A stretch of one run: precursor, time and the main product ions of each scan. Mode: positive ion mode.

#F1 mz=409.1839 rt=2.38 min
409.1850:100 | 163.0736:27 | 249.0818:24 | 233.0787:19 | 407.1942:18 | 368.2538:17 | 180.1232:16 | 339.2256:16 | 237.0973:16 | 357.2353:16 | 341.2140:16 | 321.2057:16 | 239.0996:15 | 394.1096:15 | 197.0925:14 | 267.0274:14 | 121.0897:13 | 372.0842:13 | 140.0554:12 | 209.0787:12 | 250.9376:11 | 205.0957:11 | 301.1100:10 | 161.0503:10 | 261.1049:9 | 281.0240:8 | 407.2562:8 | 407.1369:7 | 349.1740:7 | 222.9136:6 | 231.9532:6 | 197.8941:4 | 198.1587:4

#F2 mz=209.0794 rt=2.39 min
209.0778:100 | 149.0651:14 | 149.0338:12 | 193.0597:5 | 105.0255:5 | 149.0909:5 | 165.0943:4 | 193.1246:4 | 190.1158:3

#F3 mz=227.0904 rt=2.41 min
227.0883:100 | 99.0484:14 | 86.0322:11 | 155.0781:10 | 106.0382:10 | 127.1165:9 | 212.0962:9 | 149.0573:8 | 163.1041:8 | 181.0598:8 | 155.0629:7 | 181.9459:7 | 212.9708:7 | 208.1424:7 | 142.0579:6 | 169.1340:6 | 182.0806:6 | 209.0493:6 | 211.0826:6 | 167.0652:5

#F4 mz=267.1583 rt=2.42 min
225.0266:100 | 231.1374:93 | 121.0705:90 | 199.0634:84 | 233.0693:81 | 165.0463:79 | 248.0927:78 | 207.0663:75 | 223.1942:69 | 255.2150:67 | 263.0703:67 | 227.0015:63 | 249.1481:63 | 188.0751:55 | 181.0886:52 | 209.0304:49 | 159.1199:28

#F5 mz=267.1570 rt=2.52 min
249.1094:100 | 249.1397:85 | 113.0500:57 | 251.2013:54 | 157.1073:53 | 265.0869:52 | 265.1114:51 | 202.1150:50 | 251.1724:50 | 164.0623:39 | 249.0393:39 | 171.0730:37 | 201.1196:33 | 265.2592:29 | 245.0989:23

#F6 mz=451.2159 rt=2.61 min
451.2131:100 | 393.2089:24 | 393.2390:10 | 181.0540:9 | 224.0665:8 | 419.1457:8 | 251.1289:8 | 449.2536:7 | 233.0649:7 | 239.1267:7 | 339.0909:7 | 139.0387:7 | 371.2202:6 | 272.1304:6 | 369.0924:6 | 280.1033:6 | 338.1169:6 | 359.2400:6 | 394.1968:6 | 267.0916:6 | 307.1471:6 | 197.0456:5 | 189.1694:5 | 391.1204:4 | 410.9522:4 | 291.1639:4 | 393.1145:4 | 212.9883:4 | 262.1151:3 | 215.0340:2 | 399.1500:2 | 268.1268:2

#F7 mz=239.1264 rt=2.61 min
163.0747:100 | 223.1167:45 | 179.0013:29 | 221.1468:28 | 111.0647:27 | 179.0655:23 | 223.0929:21 | 229.0650:21 | 205.0364:21 | 183.0662:19 | 163.1433:19 | 221.0840:18 | 221.2522:16 | 220.0317:15 | 221.8530:12 | 220.1366:10 | 180.1651:6

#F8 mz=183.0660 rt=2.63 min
95.0480:100 | 155.0724:75 | 123.0424:70 | 99.0489:25 | 140.0464:24 | 177.9797:23 | 177.9402:21 | 131.9818:20 | 165.0889:20 | 97.9636:19 | 166.0792:16 | 159.9682:14 | 117.9301:9

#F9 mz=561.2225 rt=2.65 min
387.1351:100 | 231.0490:32 | 249.0705:27 | 388.1326:19 | 337.1071:17 | 213.0401:15 | 195.0381:9 | 337.0766:8 | 387.0560:8 | 405.1347:8 | 385.1446:5 | 386.1068:5 | 325.1945:5

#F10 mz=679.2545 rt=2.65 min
365.1361:100 | 337.1048:54 | 366.1360:18 | 338.1109:9 | 337.0501:7 | 367.1331:6 | 339.1131:5

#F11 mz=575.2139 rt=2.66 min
365.1353:100 | 337.1049:73 | 261.1117:45 | 338.1084:22 | 366.1418:19 | 262.1024:14 | 366.0837:10 | 233.0831:9 | 360.0891:8 | 367.1497:8 | 403.1225:8 | 399.1251:8 | 261.0562:6 | 210.9995:6 | 403.1026:6 | 337.0359:6 | 213.0468:6 | 415.0638:6 | 161.0943:6 | 150.9998:5 | 339.1854:5 | 395.1877:5 | 339.1357:5 | 283.0999:5 | 309.0678:5 | 355.1125:5 | 363.2615:5 | 399.1779:5 | 181.0467:5 | 366.0513:5 | 322.1297:5 | 278.0738:5 | 468.0765:4 | 293.1612:4 | 343.1087:4 | 371.1257:4

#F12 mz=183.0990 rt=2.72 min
183.0959:100 | 159.9645:13 | 167.1104:9 | 85.0679:7 | 167.0638:6 | 167.0782:6 | 140.9503:6 | 177.9200:5 | 150.0036:5 | 177.9608:5 | 159.9333:3 | 173.0031:3

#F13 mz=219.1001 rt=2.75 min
105.0311:100 | 204.0544:53 | 183.1084:48 | 174.0691:48 | 130.0866:45 | 160.9975:44 | 186.0066:39 | 197.0077:39 | 202.0994:39 | 214.7636:31 | 160.9734:31 | 215.0226:29 | 188.0873:27 | 215.0090:27

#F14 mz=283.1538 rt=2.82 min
265.1401:100 | 213.1088:89 | 247.1323:71 | 281.1356:55 | 173.1416:43 | 139.1082:42 | 105.0346:38 | 263.2439:37 | 193.1505:35 | 268.1272:35 | 103.0803:34 | 191.0598:34 | 265.2520:33 | 76.0018:31 | 111.1114:31 | 265.2321:31 | 224.9863:30 | 267.1200:29 | 204.1145:29 | 209.1846:27 | 187.0076:27 | 201.1716:27 | 199.1716:25 | 213.1926:25 | 200.1096:24 | 261.0502:23 | 189.0307:22 | 167.1371:20 | 149.1366:20 | 177.1587:20 | 225.1050:19 | 213.1806:16 | 219.1470:13 | 265.1054:9

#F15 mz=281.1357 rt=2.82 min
281.1337:100 | 247.1300:26 | 97.0928:25 | 265.1436:23 | 181.0489:16 | 263.2429:14 | 137.0489:13 | 193.1708:12 | 215.0231:12 | 101.0506:12 | 265.2430:12 | 179.1871:12 | 99.0766:11 | 199.1009:11 | 123.0285:11 | 153.1575:10 | 168.1797:10 | 181.1562:10 | 263.1260:10 | 261.1599:9 | 183.1125:9 | 239.1319:9 | 253.0724:9 | 251.9265:8 | 279.1128:8 | 239.0849:6

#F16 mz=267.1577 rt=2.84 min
267.1550:100 | 249.1103:59 | 250.1215:24 | 220.0817:13 | 249.0749:11 | 251.1472:10 | 173.0941:10 | 249.0368:10 | 141.0897:9 | 265.1141:9 | 119.0884:9 | 204.0722:9 | 233.1463:9 | 172.1236:8 | 231.1240:8 | 154.0974:8 | 159.0732:8 | 231.1440:7 | 125.0891:7 | 249.1559:7 | 187.0545:7 | 203.0708:7 | 219.0808:6 | 132.0446:6 | 174.0348:6 | 106.0364:6 | 204.1323:6 | 205.1190:6 | 239.9865:6 | 237.1053:6 | 167.0989:5 | 152.9735:5

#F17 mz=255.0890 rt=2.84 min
193.0494:100 | 149.0233:8 | 178.1666:7 | 209.1187:7 | 195.0484:7 | 171.1239:6 | 179.1041:6 | 127.0785:6 | 169.1095:6 | 194.0662:6 | 178.0773:6 | 231.0852:5 | 231.0518:5 | 148.9821:5 | 163.0698:5 | 194.0478:5 | 223.0980:5 | 236.1468:5 | 239.0447:5 | 123.0788:4 | 169.0881:4

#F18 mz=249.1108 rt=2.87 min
249.1092:100 | 226.0477:11 | 121.0231:10 | 98.0680:10 | 206.0762:9 | 197.0201:8 | 123.0551:8 | 143.9957:8 | 215.0180:8 | 170.0780:7 | 205.0876:7 | 219.1044:7 | 170.0509:6 | 221.1115:6 | 199.0677:6 | 223.0921:6 | 202.0623:6 | 202.1257:6 | 178.0642:6 | 159.0758:3 | 231.1276:2

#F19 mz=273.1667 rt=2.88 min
273.1699:100 | 221.1600:7 | 245.1023:7 | 143.0669:5 | 262.9363:5 | 271.1489:5 | 255.1291:5 | 197.0075:5 | 267.0231:5 | 96.0937:4 | 169.1145:4 | 254.1478:4 | 232.9980:4 | 89.0369:3 | 173.1188:3 | 254.2141:3 | 263.0827:3 | 195.1037:1

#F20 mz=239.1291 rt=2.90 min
239.1322:100 | 105.0369:98 | 163.0744:64 | 220.1039:43 | 97.1034:29 | 174.9944:24 | 164.0842:24 | 109.0619:21 | 179.0758:20 | 176.1397:18 | 151.0338:16 | 181.0816:14 | 221.1419:13 | 118.0928:12

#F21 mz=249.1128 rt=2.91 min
231.1028:100 | 129.0359:73 | 155.0873:63 | 156.0203:60 | 220.1020:54 | 190.0643:53 | 199.0768:51 | 225.1201:51 | 218.0856:50 | 171.0174:49 | 173.0614:47 | 177.0436:46 | 145.0631:43 | 247.1326:38 | 233.0765:36 | 232.9956:34

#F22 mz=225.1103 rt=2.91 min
225.1089:100 | 99.0429:44 | 127.1168:35 | 209.1603:28 | 127.1002:25 | 95.0457:25 | 109.1021:24 | 173.0463:21 | 150.9679:20 | 91.0550:18 | 207.1087:17 | 165.0858:17 | 196.1657:17 | 188.0794:16 | 207.0462:15 | 173.0924:14 | 169.1231:14 | 188.0423:13 | 111.0729:13 | 113.0844:12

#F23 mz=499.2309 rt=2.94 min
337.1033:100 | 181.0474:20 | 338.1031:20 | 185.1111:8

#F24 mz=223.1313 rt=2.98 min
223.1284:100 | 159.9657:5 | 181.0948:5 | 99.0323:4 | 190.0259:3 | 210.9110:3 | 109.0455:3

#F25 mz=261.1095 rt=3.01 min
261.1076:100 | 227.1284:17 | 245.1405:15 | 189.1137:8 | 105.0346:7 | 209.1525:5 | 227.7958:3 | 156.0745:3 | 119.0802:3 | 215.0042:3 | 93.0696:2 | 161.0602:2 | 143.1059:2 | 101.0394:2 | 107.0895:2 | 245.0926:2 | 217.1271:2 | 257.8075:2 | 219.0926:2 | 183.1094:2 | 183.1494:2 | 221.0776:1 | 225.1517:1

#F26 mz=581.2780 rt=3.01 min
267.1539:100 | 578.2301:61 | 337.1040:58 | 579.2291:26 | 578.1512:24 | 579.1872:16 | 268.1706:13 | 241.2693:12 | 265.1482:10 | 341.0997:10 | 365.1394:9 | 233.0535:9 | 286.1440:9 | 211.0924:9 | 241.1316:8 | 249.1491:7 | 261.0782:7 | 427.0367:7 | 226.9570:7 | 163.0728:7 | 336.1572:7 | 579.1359:7 | 277.0758:7 | 332.9059:7 | 377.9052:7 | 178.0707:6 | 209.0667:6 | 269.1445:6 | 301.0331:6 | 320.1157:6 | 323.1122:6 | 363.0475:6 | 367.0255:6 | 264.1149:6 | 239.0950:6 | 446.1566:6

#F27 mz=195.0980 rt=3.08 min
195.0969:100 | 133.0902:11 | 86.0666:9 | 134.1061:8 | 100.0460:7 | 170.9761:4 | 175.1773:2

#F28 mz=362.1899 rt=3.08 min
163.0752:100 | 105.0366:62 | 220.0766:34 | 89.0625:32 | 173.1100:32 | 239.0835:32 | 111.0861:32 | 260.1122:32 | 105.0108:31 | 164.0267:29 | 188.1024:28 | 195.1035:28 | 164.0710:27 | 159.0985:23 | 171.0910:21 | 241.1023:21 | 360.1041:21 | 189.1066:20 | 250.1037:20 | 314.0674:19 | 301.1317:17 | 325.2078:17 | 323.1785:16 | 181.1086:15 | 313.0375:15 | 174.0226:14

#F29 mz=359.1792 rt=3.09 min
163.0768:100 | 189.1144:20 | 140.0565:17 | 284.1242:15 | 357.1451:15 | 133.0897:15 | 167.0702:14 | 105.0345:14 | 250.9926:14 | 164.0578:13 | 173.1057:13 | 89.0512:13 | 177.0912:13 | 189.0374:12 | 221.1160:11 | 179.0694:11 | 247.0169:11 | 267.0564:11 | 160.0879:10 | 127.0611:9 | 215.0492:9 | 321.1537:9 | 344.2454:9 | 245.0729:8 | 186.0997:8 | 199.0822:8 | 203.1378:8 | 163.0456:7 | 278.0933:7 | 164.0867:7 | 174.1343:7 | 353.1040:7 | 263.0788:6 | 357.1137:6 | 134.9667:5 | 189.0727:4

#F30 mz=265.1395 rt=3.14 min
265.1388:100 | 249.1053:6 | 249.1543:3 | 171.0460:3 | 195.7639:3 | 247.2331:3 | 206.0813:2 | 153.0103:2 | 96.0930:2 | 249.0670:2 | 175.0012:2 | 163.1437:2 | 218.0903:2 | 263.1284:2 | 246.1102:2 | 255.1315:1 | 205.0853:1 | 242.9023:1

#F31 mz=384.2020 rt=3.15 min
331.2166:100 | 237.0626:97 | 285.1431:85 | 178.0507:77 | 219.8623:74 | 121.0351:73 | 237.1119:73 | 263.0980:68 | 304.0287:68 | 232.1115:66 | 233.0743:66 | 228.1563:65 | 133.0833:62 | 251.1383:62 | 343.0448:62 | 185.1112:61 | 341.0785:59 | 177.0894:58 | 336.9936:54 | 359.0972:54 | 194.0625:51 | 264.0830:51 | 284.0785:50 | 367.1397:50 | 221.1209:49 | 323.1875:47 | 366.1037:45 | 223.7415:41 | 332.2329:35

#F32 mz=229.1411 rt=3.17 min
149.0590:100 | 169.0908:91 | 171.0961:91 | 95.0875:74 | 173.1086:60 | 211.0929:51 | 211.1337:44 | 107.0873:41

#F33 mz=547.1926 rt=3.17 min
337.1031:100 | 338.1022:20 | 233.0742:14 | 307.1502:7 | 338.0214:4

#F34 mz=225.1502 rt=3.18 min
105.0341:100 | 165.1323:80 | 164.0768:70 | 207.1297:70 | 123.0382:68 | 109.0829:67 | 151.1100:63 | 181.0347:63 | 127.1062:60 | 149.0977:56 | 191.1206:49 | 149.1194:48 | 151.0886:44 | 209.1519:44 | 207.0596:38 | 201.9808:26 | 134.0536:21

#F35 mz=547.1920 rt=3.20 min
337.1042:100 | 338.1100:19 | 233.0789:13 | 337.0335:6

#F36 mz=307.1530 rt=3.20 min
307.1496:100 | 190.1401:11 | 229.0488:9 | 271.1816:9 | 271.1558:9 | 160.0734:8 | 230.8181:8 | 223.0453:8 | 209.1213:7 | 213.1866:7 | 225.1431:7 | 237.1032:7 | 189.1218:7 | 273.1755:7 | 305.2490:6 | 135.0823:6 | 207.1024:6 | 160.9924:5 | 113.0809:5 | 284.0203:5 | 167.0956:3

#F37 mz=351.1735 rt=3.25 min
332.0303:100 | 227.1485:97 | 118.9996:91 | 249.9996:88 | 285.0484:83 | 302.0367:80 | 346.7122:80 | 235.1336:77 | 349.1944:77 | 277.1092:76 | 279.1679:76 | 317.3157:73 | 243.1078:67 | 105.0255:65 | 282.0209:62 | 267.0327:61 | 299.1028:58 | 305.0140:58 | 229.0479:53 | 245.1468:53 | 249.0244:52 | 237.9718:45 | 281.0890:41

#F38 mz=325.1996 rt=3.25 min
325.2009:100 | 230.0746:24 | 96.0867:23 | 307.2035:19 | 156.0213:18 | 105.0338:17 | 237.1195:16 | 285.2767:15 | 297.1124:15 | 323.0991:14 | 189.0896:13 | 226.0182:13 | 283.2610:13 | 295.1266:13 | 308.2336:13 | 97.0945:13 | 181.0279:13 | 191.1544:13 | 249.0336:13 | 215.0186:12 | 283.0309:12 | 284.9807:12 | 181.0540:12 | 289.1478:12 | 302.0404:12 | 106.0400:11 | 238.0597:11 | 266.9890:10 | 267.1161:9 | 309.1620:9 | 247.2316:9 | 323.1620:8 | 183.1399:6 | 323.1270:5 | 129.0377:4 | 207.0964:4

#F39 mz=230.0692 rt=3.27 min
105.0340:100 | 215.0233:68 | 230.0692:54 | 197.0134:33 | 149.0609:26 | 212.0990:21 | 160.9911:17 | 178.9997:17 | 150.0659:15 | 207.0561:14 | 163.0279:13 | 225.0605:12 | 118.9999:9 | 213.1034:9 | 160.9674:6 | 145.0209:6 | 216.0291:5 | 181.0430:5 | 198.0111:4

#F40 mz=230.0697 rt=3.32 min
215.0239:100 | 105.0357:90 | 230.0701:35 | 150.0710:32 | 149.0626:25 | 207.0472:23 | 197.0159:22 | 211.1337:19 | 184.1035:14 | 108.0472:13 | 172.9957:13 | 209.0563:12 | 178.9906:12 | 195.0920:11 | 131.0308:11 | 160.9353:11 | 169.1340:10 | 212.0918:10 | 162.9992:9 | 226.0728:9 | 105.0129:9 | 207.0116:9 | 106.0307:9 | 188.9913:9 | 100.9850:8 | 214.9703:8 | 181.0417:8 | 195.1389:8 | 167.1450:7 | 186.1183:7 | 216.0331:7 | 145.0063:6 | 222.9656:5

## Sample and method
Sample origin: Homo sapiens
Mass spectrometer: maXis
Study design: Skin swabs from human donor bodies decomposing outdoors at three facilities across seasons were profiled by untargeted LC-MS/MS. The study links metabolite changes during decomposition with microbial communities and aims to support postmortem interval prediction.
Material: skin swab
Treatment: decomposition of donor body outdoors
Extract: 80% methanol
Clinical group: deceased
Method: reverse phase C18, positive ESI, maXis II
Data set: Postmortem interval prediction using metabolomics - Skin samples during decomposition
